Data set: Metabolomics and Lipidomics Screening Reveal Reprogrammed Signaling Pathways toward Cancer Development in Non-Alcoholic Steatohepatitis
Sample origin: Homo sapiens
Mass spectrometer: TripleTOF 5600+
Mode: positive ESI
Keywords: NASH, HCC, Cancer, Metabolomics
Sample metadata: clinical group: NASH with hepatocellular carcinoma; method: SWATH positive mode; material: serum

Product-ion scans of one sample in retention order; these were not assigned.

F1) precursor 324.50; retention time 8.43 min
-----
89.059=86.1
133.084=100.0
155.097=11.0
175.096=12.1
177.111=53.1
221.138=20.7
273.122=23.2
283.176=11.5
296.182=87.4
296.686=31.1
304.698=17.6
315.136=23.9
316.181=55.0
316.680=18.8
-----

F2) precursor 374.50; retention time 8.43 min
-----
89.059=46.6
133.086=48.7
149.023=60.2
177.113=32.5
267.001=46.9
355.071=100.0
355.233=61.9
356.073=34.5
357.074=26.8
360.211=57.8
368.720=30.9
371.103=61.2
371.223=41.2
372.108=26.9
-----

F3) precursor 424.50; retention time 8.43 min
-----
89.060=44.4
133.087=100.0
295.106=40.4
391.228=44.8
396.758=43.0
399.255=42.4
405.760=68.5
406.264=45.6
407.164=37.2
409.180=50.8
413.240=88.4
413.741=52.5
415.261=88.2
416.256=53.4
-----

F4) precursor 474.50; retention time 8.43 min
-----
133.087=43.4
341.018=86.1
369.125=35.4
429.091=54.4
435.255=34.5
445.122=100.0
446.123=33.3
447.122=38.5
452.295=31.8
455.250=32.8
459.286=81.9
460.290=32.6
461.294=81.4
461.800=56.0
-----

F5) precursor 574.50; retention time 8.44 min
-----
89.060=12.7
133.087=30.6
177.113=18.8
221.140=8.1
543.299=9.9
547.334=83.8
548.339=27.2
560.335=11.0
564.360=100.0
565.363=56.5
566.363=17.7
569.314=15.8
570.329=9.9
572.361=10.1
-----

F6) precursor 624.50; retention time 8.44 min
-----
89.060=14.5
133.087=38.6
177.114=32.1
221.140=10.8
587.332=22.4
591.361=97.1
592.366=43.0
593.368=12.7
604.358=25.9
608.386=100.0
609.393=73.7
610.395=29.7
613.346=24.7
614.348=8.6
-----

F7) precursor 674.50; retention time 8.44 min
-----
650.393=8.1
651.397=4.3
653.336=8.4
655.281=4.9
655.761=6.0
669.310=100.0
670.315=32.5
671.314=18.2
672.316=5.8
-----

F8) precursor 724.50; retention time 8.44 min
-----
696.423=20.5
697.429=25.1
704.434=16.4
705.418=26.7
708.415=20.2
709.432=20.9
710.438=18.3
713.334=100.0
714.341=46.5
715.337=20.1
719.416=36.3
720.413=19.9
721.407=30.9
722.437=20.9
-----

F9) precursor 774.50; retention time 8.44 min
-----
751.446=27.3
752.460=26.5
752.958=29.4
753.459=36.1
757.362=100.0
758.367=51.9
759.364=25.4
760.960=22.3
761.464=38.1
762.462=19.7
766.472=40.3
766.801=25.1
767.136=31.4
767.470=42.3
-----

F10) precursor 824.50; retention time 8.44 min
-----
793.482=49.9
803.825=56.5
804.153=52.3
804.485=55.6
806.472=41.4
807.490=48.7
808.490=97.8
808.997=69.8
809.499=50.7
810.507=100.0
816.491=66.7
817.000=52.7
817.482=48.5
819.406=48.5
-----

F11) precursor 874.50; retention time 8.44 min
-----
843.023=31.4
843.515=41.7
849.027=40.1
850.512=36.0
851.499=31.7
862.506=36.3
863.430=100.0
864.031=63.5
864.531=49.0
865.036=58.3
869.495=41.9
871.537=35.6
872.034=53.6
872.534=65.7
-----

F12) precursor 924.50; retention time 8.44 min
-----
898.556=29.2
902.508=32.3
904.566=35.5
905.065=33.9
905.559=28.6
907.447=100.0
908.448=32.9
909.478=30.2
915.563=29.9
919.569=55.2
920.070=51.4
920.572=33.8
921.576=47.1
922.584=28.8
-----

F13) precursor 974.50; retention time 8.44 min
-----
950.540=27.3
951.519=34.7
953.095=22.5
953.501=26.2
953.585=23.1
958.036=30.5
958.533=42.2
959.042=34.8
959.546=100.0
960.075=32.8
960.547=73.7
961.100=21.1
961.546=28.0
962.546=21.7
-----

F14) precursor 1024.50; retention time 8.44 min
-----
978.597=60.8
983.599=100.0
1001.053=58.5
1002.576=73.1
1005.556=73.1
1006.081=84.6
1006.582=84.8
1013.068=62.1
1013.578=67.1
1014.067=76.8
1014.559=60.6
1015.590=65.3
1017.106=63.5
1022.566=85.2
-----

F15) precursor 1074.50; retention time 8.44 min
-----
953.356=11.3
1038.636=12.6
1050.479=14.6
1051.467=39.5
1052.476=10.3
1054.624=39.6
1055.618=18.9
1056.626=13.8
1058.405=100.0
1059.404=78.5
1060.390=16.0
1069.112=10.9
1070.596=32.9
1071.620=20.7
-----

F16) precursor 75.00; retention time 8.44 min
-----
52.024=4.4
53.003=8.9
55.055=4.6
59.051=100.0
60.045=12.0
60.081=6.1
61.029=14.0
69.045=15.2
70.043=5.1
70.067=4.7
-----

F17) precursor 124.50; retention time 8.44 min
-----
55.055=8.7
58.066=77.4
59.051=23.0
59.073=27.2
65.039=15.3
72.082=16.3
73.066=22.3
77.041=10.9
93.062=9.5
114.091=11.3
115.056=15.9
118.087=100.0
119.091=8.9
121.031=16.9
-----

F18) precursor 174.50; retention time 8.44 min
-----
73.066=28.1
81.070=34.2
84.959=28.8
91.054=27.5
105.072=33.0
107.050=30.6
129.069=26.6
135.043=78.8
135.104=43.4
149.025=100.0
162.111=36.8
163.039=42.7
170.098=34.1
171.115=30.0
-----

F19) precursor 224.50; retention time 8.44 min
-----
91.055=18.6
93.070=27.9
129.069=21.4
145.103=19.0
149.023=100.0
158.030=19.8
159.067=25.7
165.058=35.5
177.128=22.0
205.160=96.4
206.163=31.0
217.105=23.2
220.184=59.7
221.188=22.2
-----

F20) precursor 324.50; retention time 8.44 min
-----
89.060=100.0
133.087=93.3
151.099=15.0
177.113=52.1
199.125=14.7
221.138=16.7
273.125=32.5
274.123=13.6
296.186=68.1
296.686=18.8
301.130=13.8
315.138=38.1
316.181=70.1
316.683=15.1
-----

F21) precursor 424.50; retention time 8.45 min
-----
89.059=61.9
133.086=100.0
177.109=47.1
207.034=32.0
391.223=37.4
399.255=34.5
405.758=60.0
406.267=42.4
407.161=60.5
409.188=37.5
413.239=92.8
415.256=92.3
416.257=42.0
421.747=37.2
-----

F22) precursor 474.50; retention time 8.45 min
-----
89.059=36.4
133.085=48.4
147.065=33.4
341.018=69.3
429.086=48.8
435.252=52.7
445.118=65.8
452.284=41.5
453.211=38.9
453.341=37.0
459.278=83.6
460.283=32.5
461.293=100.0
461.792=68.3
-----

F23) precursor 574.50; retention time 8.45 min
-----
89.060=12.4
133.087=31.3
177.114=16.7
543.308=9.8
547.336=82.1
548.340=35.1
549.342=7.6
560.332=9.7
564.361=100.0
565.365=58.6
566.368=17.1
569.319=14.5
570.336=7.8
572.362=10.8
-----

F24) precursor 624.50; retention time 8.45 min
-----
89.060=12.5
133.087=39.4
177.114=29.5
221.140=10.2
587.332=23.1
591.361=100.0
592.366=50.0
593.365=12.5
604.359=28.2
605.364=10.5
608.386=97.9
609.393=68.3
610.393=33.4
613.344=25.5
-----

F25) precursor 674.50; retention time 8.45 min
-----
650.397=7.6
653.340=8.1
655.283=6.4
655.769=6.5
669.310=100.0
670.315=37.1
671.313=17.4
672.318=5.5
-----

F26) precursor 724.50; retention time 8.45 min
-----
629.313=11.2
693.420=12.7
703.415=11.9
705.408=17.0
708.410=12.5
710.435=16.7
713.331=100.0
714.328=40.6
715.332=26.0
716.416=14.3
719.401=26.4
720.408=14.5
721.415=14.9
722.415=11.3
-----

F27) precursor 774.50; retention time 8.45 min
-----
751.426=28.2
752.451=24.9
752.959=27.5
753.461=32.0
757.367=100.0
758.374=49.2
759.367=26.5
761.466=31.1
762.458=15.9
765.461=17.8
766.474=34.7
766.804=26.0
767.142=32.3
767.471=26.5
-----

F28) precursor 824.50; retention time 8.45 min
-----
793.492=43.5
803.493=38.7
804.492=58.0
807.488=36.6
808.496=94.4
808.994=65.1
809.497=42.6
810.502=100.0
811.498=56.0
816.494=71.1
817.001=41.6
817.495=38.6
819.407=36.8
824.499=39.4
-----

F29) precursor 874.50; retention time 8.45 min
-----
843.025=48.0
850.521=39.4
853.516=33.9
855.518=40.9
862.498=47.8
863.444=100.0
864.030=72.5
864.443=42.0
864.536=80.1
865.039=42.3
869.508=41.6
871.526=38.0
872.025=55.9
872.535=71.0
-----

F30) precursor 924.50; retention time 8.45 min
-----
898.556=29.5
903.522=31.2
905.541=34.9
907.447=100.0
908.443=24.9
909.498=39.4
911.530=27.7
918.552=33.4
919.569=50.8
920.065=53.9
920.570=32.6
921.445=29.2
921.573=40.5
922.585=27.5
-----
